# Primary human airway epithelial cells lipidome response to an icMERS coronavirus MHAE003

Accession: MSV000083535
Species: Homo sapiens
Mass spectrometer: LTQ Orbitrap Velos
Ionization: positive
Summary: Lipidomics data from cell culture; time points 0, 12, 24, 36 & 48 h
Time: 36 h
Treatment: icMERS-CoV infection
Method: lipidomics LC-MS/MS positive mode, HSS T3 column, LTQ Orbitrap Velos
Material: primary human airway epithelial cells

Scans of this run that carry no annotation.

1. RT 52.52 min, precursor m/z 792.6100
104.951=3  106.914=3  109.101=3  125.000=3  146.982=5  147.156=2  155.009=4  160.863=2  184.073=100  185.076=11
186.078=4  207.996=3  233.067=14  244.039=2  437.013=2  609.472=4

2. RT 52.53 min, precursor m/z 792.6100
184.098=16  185.143=4  233.213=4  476.786=3  522.476=13  573.659=10  585.797=3  603.925=4  604.744=5  605.728=50
606.727=25  607.744=100  609.669=10  632.799=3  634.846=4  647.600=3  651.787=9  679.822=3  707.215=3  707.871=15
733.705=32  734.846=11  749.664=3  756.418=4  757.882=3  760.814=3  774.877=45  775.753=6

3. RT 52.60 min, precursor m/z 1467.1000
732.843=56  733.810=100  734.770=62  735.785=9  746.842=8  747.823=14  748.802=10  915.856=2  916.900=6  917.865=4
1407.461=5

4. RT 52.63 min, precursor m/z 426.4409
183.840=5  233.270=4  263.310=4  276.346=4  300.742=13  321.269=7  324.919=4  339.664=9  352.658=8  354.737=8
372.232=6  384.666=3  391.741=16  397.658=4  409.474=100  410.334=6  417.970=8

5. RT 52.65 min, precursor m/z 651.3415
184.092=2  295.324=70  322.111=33  594.626=5  595.524=7  633.101=10  634.392=100

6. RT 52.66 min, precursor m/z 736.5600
125.000=2  184.073=100  185.077=44  186.077=45  187.081=10

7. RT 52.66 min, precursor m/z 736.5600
184.193=100  185.196=54  186.188=50  187.180=13  188.233=3  595.817=9  624.704=3  677.745=4  693.729=16  718.931=3

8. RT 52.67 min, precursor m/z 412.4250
113.151=23  137.174=15  175.200=20  184.205=32  205.215=15  228.136=21  268.240=33  289.297=32  326.835=15  328.671=96
341.911=100  351.713=29  353.421=22  365.661=67  382.689=28  396.428=41

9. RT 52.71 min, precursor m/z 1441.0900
706.764=50  707.764=88  708.766=57  709.711=8  720.752=8  721.794=13  722.775=8  732.784=48  733.784=100  734.785=66
735.789=11  746.750=6  747.796=13  748.788=9  889.921=3  890.987=5  891.881=4  915.931=2  916.916=6  917.844=4
1381.374=10  1382.383=3

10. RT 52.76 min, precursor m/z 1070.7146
566.841=14  584.777=100  585.784=4  745.477=2  746.864=23  908.885=39  1053.102=5

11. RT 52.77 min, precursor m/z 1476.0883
732.776=92  733.719=4  742.803=4  743.952=4  744.758=100  745.808=2  746.840=14  758.818=15  770.826=3  915.847=7
927.931=7  1109.811=3  1110.926=3  1417.410=7

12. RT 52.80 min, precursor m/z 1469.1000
732.814=22  733.828=69  734.802=100  735.784=75  736.779=31  737.888=3  746.788=4  747.815=12  748.806=15  749.810=12
750.903=4  916.932=3  917.930=6  918.875=6  919.997=4  1409.498=7

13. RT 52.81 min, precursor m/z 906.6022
254.305=20  281.352=27  287.153=25  335.389=29  413.745=20  429.269=21  543.521=26  569.863=18  583.733=19  586.754=19
595.277=23  603.705=24  606.730=22  639.837=20  648.888=27  716.777=33  733.086=18  749.098=17  754.906=24  761.920=22
779.606=20  846.798=53  848.879=56  869.826=25  874.977=25  888.058=27  889.108=100  889.848=57

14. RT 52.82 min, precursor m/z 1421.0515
688.755=7  689.829=9  690.799=100  691.740=2  704.906=9  732.827=68  733.775=9  746.900=16  775.938=2  873.944=2
915.863=9  1363.516=7

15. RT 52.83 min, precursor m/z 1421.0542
549.810=3  602.817=3  688.757=80  689.721=52  690.659=3  691.750=3  702.797=9  703.849=15  707.088=2  714.928=3
716.021=3  716.876=4  718.796=3  728.971=3  730.259=3  732.872=100  733.858=55  744.722=3  746.917=17  871.788=4
873.015=10  916.003=4  1118.286=5  1155.286=3  1237.834=3  1361.572=7  1362.544=4  1418.767=4

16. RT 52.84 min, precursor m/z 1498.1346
732.789=56  733.794=20  746.817=11  747.788=4  766.825=100  767.859=35  780.909=9  781.936=3  915.835=9  916.877=3
949.975=2  951.004=2  1132.559=2  1439.532=3  1440.583=3

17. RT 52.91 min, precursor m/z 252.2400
113.145=18  138.164=100  139.069=3  141.149=3  155.098=20  195.248=36

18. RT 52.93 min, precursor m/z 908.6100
303.259=13  343.242=15  430.358=19  564.857=14  576.449=18  584.917=100  603.805=83  604.895=19  606.926=12  623.178=15
629.706=22  631.907=18  635.341=11  723.834=16  732.870=16  740.060=12  746.965=29  783.914=11  795.191=13  796.873=12
835.822=16  850.129=18  851.071=38  852.141=10  874.111=13  876.979=52  890.589=37  891.624=34

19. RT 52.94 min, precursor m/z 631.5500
135.180=18  146.140=14  149.176=19  178.220=46  194.239=14  202.212=18  267.336=43  347.406=100  538.849=18  539.801=21
556.837=31  557.830=62  573.769=27  574.834=28  575.834=35  613.819=72

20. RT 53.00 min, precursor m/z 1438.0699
705.850=18  706.771=77  720.886=9  732.790=100  733.748=14  746.792=14  747.786=2  889.753=5  915.849=28  916.862=12
1379.463=4

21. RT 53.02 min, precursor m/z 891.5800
320.234=4  581.719=3  584.609=4  585.568=9  604.963=4  605.897=5  606.781=8  624.698=4  629.749=24  630.992=22
631.775=100  649.855=3  656.948=5  708.756=7  725.143=8  733.118=10  734.926=5  758.944=3  759.819=4  760.968=41
763.122=7  806.925=4  832.311=6  833.269=11  858.967=5  859.977=43  873.687=37  874.375=8

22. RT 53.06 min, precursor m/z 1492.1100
98.984=3  125.000=10  184.073=100  185.076=11  186.077=2

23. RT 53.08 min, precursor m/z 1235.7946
271.701=22  478.511=40  564.991=14  581.843=15  598.521=14  635.374=57  641.868=14  674.188=11  719.021=14  732.775=100
758.776=16  791.081=16  824.760=24  835.954=12  863.748=15  871.831=24  918.531=23  935.887=56  979.116=18  997.261=23
1015.245=11  1036.707=56  1065.532=28  1086.751=12  1092.330=34  1116.901=21  1133.263=12  1218.324=36

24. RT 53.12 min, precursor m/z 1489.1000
705.824=15  706.898=20  707.949=5  730.805=5  731.962=4  732.838=94  733.828=34  746.839=14  747.934=5  754.855=4
755.862=9  756.832=100  757.811=42  758.799=6  770.820=15  771.891=6  782.851=26  783.833=26  784.819=7  796.902=4
916.003=5  939.945=5  940.931=3  965.965=19  966.980=26  967.976=6  1429.462=6  1430.475=5

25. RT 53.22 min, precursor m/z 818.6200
184.153=24  185.087=7  255.305=9  518.596=12  522.595=10  549.573=5  564.578=12  577.843=8  599.957=6  606.905=5
618.814=11  630.812=5  631.839=12  632.641=6  633.892=88  634.790=8  636.266=6  677.759=20  713.747=13  732.911=36
733.910=100  747.884=9  758.780=25  759.831=24  760.898=49  800.959=61  801.817=12  802.456=9

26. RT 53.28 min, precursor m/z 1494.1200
732.881=38  733.847=88  734.855=89  735.832=39  736.840=5  746.836=6  747.887=13  748.873=14  749.940=6  758.862=38
759.908=94  760.885=100  761.869=50  762.837=7  772.894=5  773.884=13  774.894=14  775.882=7  916.961=4  918.015=5
918.930=4  942.935=4  943.976=8  944.999=5  1434.511=13  1435.468=3

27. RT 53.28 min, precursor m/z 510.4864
90.929=11  106.914=13  123.047=12  182.850=14  184.073=100  203.076=14  210.836=15  229.129=13  252.725=12  264.268=69
296.338=15  357.974=15

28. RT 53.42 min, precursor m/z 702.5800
184.073=100  264.269=4  265.270=3  339.289=13  561.487=12

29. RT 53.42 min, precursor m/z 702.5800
184.091=9  364.370=7  520.725=3  521.758=5  522.727=10  539.840=2  540.695=4  561.653=15  684.741=100  685.677=5

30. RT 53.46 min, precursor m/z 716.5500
184.189=100  185.189=3  573.762=8  574.748=42  575.729=81  576.561=3

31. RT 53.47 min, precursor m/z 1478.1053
720.764=78  721.749=27  732.760=4  733.779=3  734.777=11  735.853=5  746.860=5  758.760=100  759.781=34  760.806=3
772.795=13  773.860=8  903.879=4  941.944=5  1419.447=5  1420.490=2

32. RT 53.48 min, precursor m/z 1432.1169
308.197=21  309.366=5  668.670=2  675.025=3  704.900=3  726.600=4  727.746=14  738.839=5  759.879=7  761.043=10
852.759=4  856.858=74  857.869=51  882.869=72  883.840=100  989.649=2  1100.513=6  1149.341=5  1173.879=2  1193.219=2
1304.139=26  1326.761=5  1388.578=2  1414.476=3

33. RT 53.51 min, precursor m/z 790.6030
184.138=6  603.791=11  604.819=23  605.811=100  649.882=2  732.808=75  772.901=4

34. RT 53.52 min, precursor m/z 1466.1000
706.850=3  707.924=2  732.834=86  733.837=100  734.815=21  746.848=12  747.841=15  748.792=3  758.837=3  759.846=5
915.944=4  916.928=6  943.062=2  1406.584=4

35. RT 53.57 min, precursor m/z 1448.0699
690.065=4  690.809=33  691.643=2  704.801=5  714.803=7  715.745=9  716.742=100  717.657=4  730.899=7  732.732=57
733.756=9  734.771=3  742.769=7  746.828=16  747.810=4  758.758=31  814.662=2  899.976=3  915.939=9  1389.656=5

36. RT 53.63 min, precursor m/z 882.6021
307.314=12  308.231=100  316.320=14  363.401=31  505.504=28  556.705=15  559.807=35  586.855=13  600.652=14  615.733=15
628.059=35  629.073=39  744.896=22  749.653=11  754.426=17  761.835=9  766.719=16  770.823=9  790.016=10  802.150=22
808.836=10  822.739=50  823.523=16  824.918=20  838.145=20  850.941=70  864.999=46  866.041=39

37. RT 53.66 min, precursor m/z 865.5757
605.721=6  680.900=6  732.811=12  733.865=42  734.795=100  735.669=3  834.010=2  847.731=4  848.829=3

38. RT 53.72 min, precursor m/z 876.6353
117.138=10  184.073=100  185.076=11  290.077=2  759.571=3

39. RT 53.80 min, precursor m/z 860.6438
341.423=4  431.513=3  536.855=3  561.830=6  562.893=4  578.298=5  604.895=4  605.788=100  606.581=4  618.798=3
630.930=7  675.938=34  729.866=4  733.919=12  743.990=6  759.370=3  773.825=5  784.124=5  784.951=8  800.967=10
801.824=5  802.886=12  815.031=3  826.053=7  828.945=6  842.068=6  842.988=26  844.045=20

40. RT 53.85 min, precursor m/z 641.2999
266.743=4  340.158=23  623.172=8  624.385=100  625.134=2

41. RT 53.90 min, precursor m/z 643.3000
193.241=2  267.280=31  340.141=7  341.208=4  342.138=15  624.644=5  626.331=100

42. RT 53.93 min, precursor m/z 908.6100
287.273=8  306.362=4  429.393=4  430.447=6  489.654=4  495.575=5  505.764=5  556.468=6  577.602=5  584.755=100
585.710=4  603.701=4  631.719=4  642.222=5  654.104=4  714.892=23  734.762=6  746.833=26  758.803=7  830.051=6
833.179=5  843.794=7  851.011=8  862.889=5  876.871=7  890.062=6  891.046=22  891.694=7

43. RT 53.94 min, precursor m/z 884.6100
309.371=36  391.801=18  408.139=34  476.767=22  489.467=19  504.689=94  555.151=24  577.713=39  586.601=23  588.824=48
602.483=29  603.912=23  618.741=20  629.892=19  630.595=22  689.126=27  690.682=58  758.928=53  793.063=27  801.114=31
822.933=24  824.774=100  825.833=44  827.089=37  834.953=18  852.975=33  867.052=89  868.028=61

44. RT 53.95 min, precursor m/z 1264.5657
272.911=25  318.915=37  394.906=24  484.868=23  502.760=23  504.272=27  628.292=27  638.723=31  648.474=31  666.674=56
779.328=33  787.668=23  845.772=24  848.075=88  922.751=42  991.158=26  993.677=55  1004.974=23  1019.888=27  1053.126=74
1071.201=24  1078.935=33  1133.471=44  1220.991=24  1226.168=43  1228.073=28  1246.456=91  1247.341=100

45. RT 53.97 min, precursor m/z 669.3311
284.330=6  485.842=6  496.853=12  499.559=6  509.747=7  538.825=12  543.784=7  544.738=27  545.793=12  549.728=6
552.802=57  554.771=7  567.840=9  571.788=42  581.169=9  603.927=17  606.913=8  607.928=6  609.122=7  611.787=14
613.751=50  623.886=20  626.606=8  633.980=12  636.910=8  650.809=68  651.758=39  652.709=100

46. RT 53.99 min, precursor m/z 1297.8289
325.998=4  343.166=3  469.297=3  511.779=4  539.741=10  540.581=15  629.700=4  682.954=4  758.826=100  759.908=23
760.862=21  890.532=6  956.838=4  1007.145=13  1091.822=3  1125.431=7  1151.466=6  1201.681=9  1205.906=21  1206.710=6
1240.153=9  1245.849=3  1248.968=7  1252.150=5  1254.308=7  1266.763=5  1280.398=5  1291.461=6

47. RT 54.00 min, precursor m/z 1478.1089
720.801=91  734.891=14  746.823=4  758.831=100  759.862=3  772.843=14  904.057=4  941.965=7  1419.477=4

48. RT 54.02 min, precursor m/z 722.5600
184.179=100  185.170=24  186.199=3  597.748=18  598.742=11

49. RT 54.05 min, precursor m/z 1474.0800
714.725=57  715.792=45  716.808=73  728.718=4  729.889=8  730.820=7  742.895=6  758.810=100  759.822=64  760.873=29
772.953=17  773.916=7  843.905=3  898.128=3  899.018=5  941.898=12  942.750=5  1412.657=2  1414.534=4  1415.471=3

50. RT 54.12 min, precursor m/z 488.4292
446.685=2  458.274=2  471.540=100

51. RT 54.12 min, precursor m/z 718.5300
184.185=14  185.097=2  575.757=12  576.740=48  577.720=100
